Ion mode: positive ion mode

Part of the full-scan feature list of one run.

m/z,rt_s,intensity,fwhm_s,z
702.538,894,6.7e1,27,-
475.409,894,6.0e1,13,-
380.334,894,4.9e1,4,-
445.326,894,4.6e1,20,-
443.330,894,4.5e1,4,-
535.498,894,3.0e1,4,-
592.582,894,4.3e1,5,-
409.352,894,3.1e1,6,-
485.389,895,4.2e1,10,-
608.604,895,4.1e1,4,-
524.504,895,4.0e1,6,-
648.648,895,3.1e1,5,-
630.490,895,2.8e1,4,-
564.549,895,4.8e1,6,-
616.471,895,4.5e1,10,-
488.421,895,3.8e1,11,-
543.438,895,3.1e1,5,-
616.586,895,2.9e1,11,-
614.486,896,1.0e2,6,-
452.412,896,9.4e1,13,-
492.455,896,8.8e1,19,1
464.421,896,6.8e1,9,-
476.428,896,4.6e1,4,-
521.481,896,4.5e1,9,-
606.587,896,4.3e1,4,-
440.431,896,4.1e1,3,-
519.467,896,3.6e1,5,-
516.462,896,3.5e1,3,-
433.355,896,2.9e1,3,-
459.347,896,2.9e1,5,-
528.416,896,1.0e2,13,-
466.437,896,9.2e1,3,-
149.024,896,4.7e1,13,-
604.586,896,4.2e1,8,-
686.530,896,3.1e1,3,-
570.463,897,9.6e1,8,-
494.473,897,7.5e1,5,-
424.369,897,7.1e1,8,-
477.415,897,4.7e1,4,-
423.341,897,4.5e1,7,-
544.488,897,4.0e1,5,-
456.455,897,3.8e1,6,-
411.361,897,2.8e1,4,-
396.337,897,6.1e1,18,-
401.292,897,5.2e1,7,-
380.325,897,5.1e1,7,-
421.349,897,4.2e1,4,-
449.386,897,3.1e1,5,-
636.649,897,2.9e1,3,-
542.452,898,7.6e1,7,-
584.478,898,5.7e1,12,-
548.511,898,5.3e1,16,-
426.395,898,3.6e1,3,-
366.323,898,5.8e1,28,-
570.470,899,9.7e1,4,-
475.408,899,5.8e1,9,-
622.622,899,4.9e1,6,-
586.462,899,4.4e1,4,-
470.470,899,4.4e1,2,-
600.466,899,4.3e1,11,-
419.341,899,4.2e1,9,-
241.888,899,3.7e1,10,-
582.592,899,3.7e1,8,-
672.534,899,3.7e1,4,-
515.430,899,2.8e1,3,-
223.990,899,7.8e1,21,-
284.912,899,7.7e1,29,-
423.348,899,5.7e1,4,-
443.338,899,4.8e1,3,-
519.474,899,4.2e1,11,-
537.514,899,3.5e1,8,-
577.549,899,2.9e1,11,-
111.521,900,1.2e2,84,-
562.533,900,5.6e1,7,-
408.357,900,4.9e1,11,-
588.549,900,3.7e1,7,-
291.251,900,3.2e1,4,-
511.516,900,2.9e1,5,-
551.527,900,2.8e1,3,-
502.440,900,4.7e1,5,-
435.363,900,3.2e1,2,-
587.529,900,2.8e1,6,-
438.386,901,7.8e1,10,-
746.559,901,5.9e1,4,-
503.436,901,3.6e1,5,-
602.564,901,3.3e1,3,-
492.461,901,8.8e1,4,-
466.428,901,8.8e1,8,-
408.366,901,5.4e1,7,-
579.559,901,3.7e1,5,-
440.366,902,1.0e2,6,-
496.483,902,7.3e1,4,-
529.441,902,7.2e1,11,-
401.285,902,6.0e1,6,-
573.468,902,5.1e1,6,-
527.438,902,4.4e1,3,-
453.783,902,4.3e1,3,-
462.406,902,4.1e1,11,-
658.518,902,8.7e1,23,-
702.538,902,7.8e1,12,1
476.422,902,6.1e1,7,-
540.446,902,6.0e1,9,-
435.370,902,3.5e1,4,-
393.320,902,3.1e1,4,-
409.353,902,3.0e1,6,-
624.633,903,4.5e1,4,-
469.450,903,3.3e1,4,-
438.393,903,8.5e1,14,-
245.883,903,5.5e1,11,-
473.374,903,3.9e1,7,-
663.473,903,3.2e1,9,-
454.438,904,6.4e1,3,-
464.416,904,5.9e1,6,-
547.498,904,4.7e1,14,-
586.446,904,3.1e1,4,-
567.560,904,2.8e1,4,-
498.402,904,7.4e1,29,-
538.526,904,5.9e1,13,-
646.620,904,4.5e1,7,-
426.404,904,3.6e1,5,-
492.455,905,1.0e2,24,-
534.499,905,7.9e1,17,-
519.467,905,4.7e1,8,-
515.427,905,3.4e1,4,-
117.964,905,2.8e1,3,-
571.466,905,5.8e1,4,-
422.373,905,5.2e1,5,-
551.534,905,4.1e1,5,-
790.595,905,3.9e1,8,-
517.447,905,3.7e1,5,-
357.259,905,3.3e1,4,-
619.426,905,2.8e1,3,-
186.981,906,1.0e2,16,-
510.498,906,6.9e1,12,-
282.281,906,6.8e1,7,-
546.499,906,5.6e1,4,-
165.990,906,5.3e1,10,-
379.305,906,4.9e1,18,-
607.610,906,3.7e1,6,-
474.401,906,3.5e1,5,-
183.966,906,3.3e1,6,-
610.639,906,3.2e1,5,-
176.956,906,2.7e1,8,-
506.469,906,9.6e1,20,-
468.456,906,9.2e1,9,-
505.452,906,5.8e1,12,-
622.631,906,5.5e1,11,-
379.300,906,5.3e1,5,-
394.346,906,4.8e1,11,-
616.469,906,4.6e1,5,-
286.908,906,4.6e1,14,-
419.349,906,4.4e1,11,-
442.439,906,4.4e1,13,-
614.486,907,9.1e1,2,-
556.452,907,7.5e1,25,-
512.412,907,7.5e1,11,-
566.554,907,5.8e1,4,-
467.438,907,5.0e1,6,-
598.481,907,4.8e1,8,-
549.520,907,4.4e1,6,-
313.905,907,3.3e1,8,-
457.354,907,3.0e1,6,-
504.457,907,7.1e1,17,-
454.445,907,6.7e1,4,-
491.429,907,4.8e1,13,-
459.344,907,4.3e1,8,-
561.518,907,3.6e1,12,-
396.342,908,7.4e1,18,-
589.536,908,3.7e1,4,-
434.371,908,3.4e1,7,-
507.473,908,6.6e1,17,-
529.437,908,6.5e1,4,-
468.386,908,6.2e1,3,-
149.026,908,5.4e1,11,-
419.343,908,5.2e1,16,-
543.455,908,5.0e1,9,-
580.588,908,4.8e1,2,-
686.537,908,3.6e1,6,-
621.611,908,3.6e1,4,-
455.443,908,3.5e1,4,-
409.360,908,3.4e1,2,-
585.487,908,3.3e1,5,-
427.393,908,3.2e1,4,-
113.968,908,3.1e1,19,-
153.958,908,3.1e1,4,-
446.366,908,3.1e1,5,-
567.570,908,3.0e1,4,-
117.962,908,2.9e1,3,-
572.450,909,8.5e1,16,-
564.543,909,6.1e1,12,-
475.407,909,5.7e1,3,-
678.242,909,3.5e1,7,-
449.379,909,3.5e1,4,-
291.255,909,3.3e1,3,-
533.362,909,3.2e1,5,-
658.511,909,9.4e1,4,-
408.360,909,5.8e1,4,-
622.614,909,5.7e1,3,-
494.816,909,5.2e1,7,-
421.353,909,4.8e1,3,-
533.485,909,4.7e1,4,-
429.319,909,4.3e1,5,-
559.494,909,4.1e1,8,-
503.436,909,3.9e1,7,-
433.347,909,3.4e1,11,-
420.357,909,3.2e1,13,-
415.305,909,3.0e1,6,-
620.609,910,5.8e1,8,-
456.451,910,5.5e1,7,-
540.549,910,4.9e1,12,-
469.447,910,4.7e1,3,-
582.598,910,4.2e1,3,-
587.518,910,3.1e1,4,-
440.361,910,1.1e2,11,-
576.548,910,6.2e1,13,-
476.416,910,5.9e1,7,-
497.475,910,5.1e1,6,-
634.630,910,4.9e1,18,-
441.346,910,4.8e1,3,-
615.486,910,4.4e1,4,-
804.613,910,3.9e1,7,-
595.603,910,3.8e1,4,-
662.643,910,3.3e1,6,-
676.671,910,2.9e1,9,-
590.563,911,7.0e1,13,-
485.391,911,5.9e1,6,-
156.992,911,5.2e1,16,-
568.580,911,5.1e1,11,-
610.617,911,4.0e1,7,-
589.548,911,3.7e1,5,-
515.424,911,3.6e1,4,-
626.554,911,2.8e1,4,-
518.475,912,8.8e1,4,-
115.967,912,8.5e1,38,-
552.550,912,7.4e1,12,-
519.477,912,5.0e1,6,-
453.784,912,5.0e1,7,-
547.507,912,4.2e1,5,-
351.276,912,3.0e1,8,-
520.488,912,1.2e2,24,-
574.532,912,6.2e1,13,-
450.398,912,5.1e1,5,-
565.549,912,4.8e1,5,-
602.548,912,4.6e1,4,-
313.910,912,3.5e1,3,-
663.458,912,3.0e1,7,-
649.654,912,2.7e1,6,-
506.474,913,1.0e2,11,-
466.430,913,9.6e1,3,-
558.506,913,5.3e1,4,-
760.578,913,5.0e1,10,1
407.337,913,2.9e1,5,-
600.501,913,6.8e1,5,-
422.366,913,5.6e1,8,-
256.915,913,4.7e1,12,-
467.425,913,4.6e1,5,-
619.452,913,4.3e1,3,-
650.655,913,3.7e1,10,-
368.309,913,3.3e1,4,-
273.166,913,3.2e1,8,-
553.557,913,3.0e1,9,-
452.407,914,8.7e1,12,-
598.495,914,6.1e1,6,-
393.318,914,3.6e1,4,-
660.644,914,3.5e1,4,-
282.223,914,3.3e1,4,-
478.439,914,8.9e1,32,-
537.520,914,5.8e1,6,-
484.492,914,5.8e1,7,-
636.636,914,5.3e1,9,-
596.608,914,5.1e1,7,-
436.388,914,4.0e1,6,-
117.963,914,3.7e1,7,-
185.987,914,3.3e1,5,-
500.412,914,3.3e1,5,-
393.323,914,3.1e1,3,-
509.482,915,8.3e1,10,-
497.485,915,7.3e1,11,-
592.585,915,7.0e1,6,-
165.993,915,6.3e1,18,-
579.555,915,5.0e1,12,-
539.529,915,4.4e1,5,-
302.896,915,3.7e1,5,-
426.411,915,3.6e1,5,-
605.582,915,3.2e1,6,-
544.488,915,7.1e1,15,-
498.503,915,6.1e1,5,-
443.328,915,5.2e1,3,-
391.301,915,5.0e1,5,-
573.447,915,4.0e1,4,-
412.382,915,3.3e1,5,-
553.440,915,3.2e1,8,-
431.334,915,3.0e1,7,-
410.353,916,8.9e1,17,-
454.378,916,8.4e1,8,-
512.515,916,5.7e1,3,-
526.533,916,5.3e1,7,-
517.452,916,4.7e1,4,-
351.267,916,3.2e1,3,-
678.266,916,3.0e1,5,-
438.390,916,9.3e1,10,1
465.408,916,7.2e1,7,-
535.500,916,7.2e1,13,-
620.616,916,6.0e1,5,-
557.463,916,5.9e1,9,-
716.552,916,5.5e1,21,-
553.543,916,3.9e1,8,-
524.516,917,9.3e1,14,1
366.323,917,7.9e1,22,-
571.480,917,7.1e1,15,-
672.522,917,5.6e1,4,-
459.348,917,5.2e1,4,-
595.594,917,3.9e1,5,-
381.200,917,3.5e1,5,-
556.465,917,8.9e1,7,-
491.439,917,5.2e1,4,-
610.633,917,4.9e1,6,-
688.526,917,3.1e1,9,-
100.013,918,9.1e1,38,-
504.453,918,7.7e1,8,-
519.466,918,6.1e1,5,-
516.453,918,6.0e1,11,-
464.424,918,5.4e1,5,-
435.365,918,4.4e1,10,-
448.384,918,4.4e1,3,-
575.529,918,4.0e1,7,-
313.905,918,3.9e1,14,-
371.289,918,3.8e1,6,-
663.466,918,3.7e1,5,-
658.511,918,1.0e2,10,-
606.595,918,7.5e1,17,-
142.993,918,6.9e1,41,-
366.318,918,6.8e1,5,-
642.531,918,6.6e1,3,-
596.596,918,6.6e1,5,-
543.447,918,6.1e1,15,-
616.474,918,5.9e1,12,-
149.954,918,5.6e1,35,-
561.516,918,4.8e1,10,-
630.591,918,4.5e1,6,-
113.968,918,3.7e1,14,-
415.304,918,3.7e1,5,-
534.500,919,1.2e2,7,-
112.519,919,1.1e2,48,-
284.911,919,1.0e2,38,-
546.504,919,9.0e1,5,-
542.439,919,8.8e1,14,-
702.550,919,8.3e1,6,1
145.958,919,8.0e1,33,-
141.961,919,6.4e1,12,-
453.786,919,5.7e1,11,-
463.398,919,5.3e1,19,-
111.280,919,5.0e1,29,-
419.336,919,4.7e1,3,-
183.968,919,3.3e1,10,-
637.638,919,3.1e1,4,-
567.579,919,3.1e1,5,-
270.282,919,2.9e1,11,-
338.346,919,2.9e1,11,-
699.609,919,2.9e1,4,-
458.461,919,2.7e1,5,-
602.561,919,5.7e1,5,-
453.410,919,4.8e1,4,-
156.996,919,4.8e1,6,-
394.342,919,4.4e1,4,-
660.495,919,3.3e1,11,-
201.980,919,3.1e1,13,-
410.348,920,9.2e1,5,-
286.906,920,5.2e1,23,-
539.539,920,4.7e1,5,-
669.296,920,4.6e1,8,-
499.397,920,4.1e1,7,-
256.917,920,4.1e1,12,-
103.958,920,3.5e1,24,-
652.671,920,3.4e1,6,-
466.423,920,1.1e2,8,-
475.406,920,6.1e1,11,-
563.534,920,5.9e1,3,-
703.533,920,4.4e1,3,-
256.913,920,3.8e1,4,-
583.496,920,3.1e1,11,-
471.470,920,2.9e1,14,-
540.551,921,6.0e1,7,-
630.484,921,4.5e1,5,-
674.671,921,3.6e1,4,-
621.628,921,3.3e1,4,-
452.414,921,9.6e1,3,-
532.482,921,9.4e1,9,-
566.558,921,7.6e1,13,-
604.582,921,6.6e1,16,-
505.451,921,6.6e1,9,-
436.370,921,6.3e1,5,-
511.506,921,5.8e1,12,-
451.387,921,5.8e1,9,-
511.386,921,3.5e1,6,-
658.646,921,3.4e1,4,-
609.624,921,3.3e1,5,-
553.451,921,3.3e1,4,-
113.017,922,1.1e2,46,-
371.105,922,9.6e1,6,-
